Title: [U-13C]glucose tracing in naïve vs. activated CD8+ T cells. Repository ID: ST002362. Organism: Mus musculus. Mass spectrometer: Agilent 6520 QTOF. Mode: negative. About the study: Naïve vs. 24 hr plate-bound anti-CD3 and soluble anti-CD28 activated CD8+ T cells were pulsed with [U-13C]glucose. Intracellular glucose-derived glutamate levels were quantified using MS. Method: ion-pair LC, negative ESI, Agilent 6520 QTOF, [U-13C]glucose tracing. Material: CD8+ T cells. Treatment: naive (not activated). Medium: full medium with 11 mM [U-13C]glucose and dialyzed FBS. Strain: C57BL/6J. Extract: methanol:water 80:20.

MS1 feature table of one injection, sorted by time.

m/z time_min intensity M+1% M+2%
92.995 1.80 2.7e3 - -
326.996 1.80 2.4e3 - -
230.999 1.80 1.4e3 - -
234.995 1.80 1.2e3 - -
218.997 1.81 1.5e3 - -
385.011 1.81 1.5e3 - -
299.008 1.81 1.3e3 - -
465.016 1.81 1.3e3 - -
267.005 1.81 1.1e3 - -
295.002 1.81 1.6e3 - -
230.994 1.81 1.4e3 - -
134.895 1.81 1.4e3 - -
244.997 1.81 2.6e3 - -
153.067 1.81 1.7e3 - -
401.011 1.81 1.6e3 - -
429.018 1.81 1.3e3 - -
261.000 1.81 1.1e3 - -
269.142 1.82 3.1e3 - -
273.014 1.82 1.9e3 - -
179.035 1.82 1.9e3 - -
417.015 1.82 1.6e3 - -
305.011 1.82 1.6e3 - -
630.979 1.82 2.9e3 - -
241.007 1.82 2.5e3 - -
194.996 1.82 2.1e3 - -
127.037 1.82 1.3e3 - -
131.071 1.83 3.1e3 - -
114.990 1.83 2.3e3 - -
105.960 1.83 1.4e3 - -
152.000 1.83 1.3e3 - -
264.996 1.83 1.6e3 - -
144.923 1.83 2.3e3 - -
186.988 1.83 2.0e3 - -
129.018 1.83 1.9e3 - -
186.004 1.83 1.3e3 - -
401.087 1.84 3.2e3 - -
117.055 1.84 2.9e3 - -
74.006 1.84 2.0e3 - -
313.001 1.85 3.4e3 - -
457.012 1.85 3.4e3 - -
393.006 1.85 3.4e3 - -
505.020 1.85 3.4e3 - -
361.006 1.85 3.3e3 - -
471.014 1.85 3.3e3 - -
310.998 1.85 3.3e3 - -
553.021 1.85 2.9e3 - -
535.019 1.85 2.8e3 - -
519.016 1.85 2.7e3 32 -
539.024 1.85 2.7e3 - -
585.023 1.85 2.3e3 - -
629.024 1.85 2.1e3 - -
681.016 1.85 1.9e3 - -
469.014 1.85 3.5e3 - -
435.010 1.85 3.5e3 - -
425.010 1.85 3.5e3 - -
523.021 1.85 3.5e3 - -
453.012 1.85 3.5e3 - -
533.018 1.85 3.5e3 - -
493.017 1.85 3.5e3 - -
411.011 1.85 3.4e3 - -
551.020 1.85 3.4e3 - -
559.032 1.85 3.4e3 - -
487.015 1.85 3.3e3 - -
485.015 1.85 3.3e3 - -
501.016 1.85 3.3e3 - -
527.026 1.85 3.3e3 - -
447.016 1.85 3.3e3 - -
159.066 1.85 3.2e3 - -
443.016 1.85 3.2e3 - -
511.019 1.85 3.2e3 - -
497.019 1.85 3.1e3 - -
479.015 1.85 3.1e3 - -
210.996 1.85 3.1e3 - -
547.023 1.85 3.1e3 - -
537.023 1.85 3.1e3 - -
541.022 1.85 3.1e3 - -
579.024 1.85 3.0e3 - -
517.015 1.85 3.0e3 - -
529.020 1.85 3.0e3 - -
543.021 1.85 3.0e3 - -
228.999 1.85 2.9e3 - -
503.018 1.85 2.9e3 - -
525.021 1.85 2.9e3 - -
561.022 1.85 2.9e3 - -
145.050 1.85 2.8e3 - -
607.027 1.85 2.8e3 - -
593.026 1.85 2.8e3 - -
587.031 1.85 2.8e3 - -
571.025 1.85 2.7e3 - -
625.028 1.85 2.7e3 - -
573.029 1.85 2.7e3 - -
575.025 1.85 2.7e3 - -
557.024 1.85 2.7e3 - -
567.023 1.85 2.5e3 - -
589.027 1.85 2.5e3 - -
601.024 1.85 2.5e3 - -
569.024 1.85 2.5e3 - -
641.032 1.85 2.4e3 - -
615.028 1.85 2.4e3 - -
611.025 1.85 2.4e3 - -
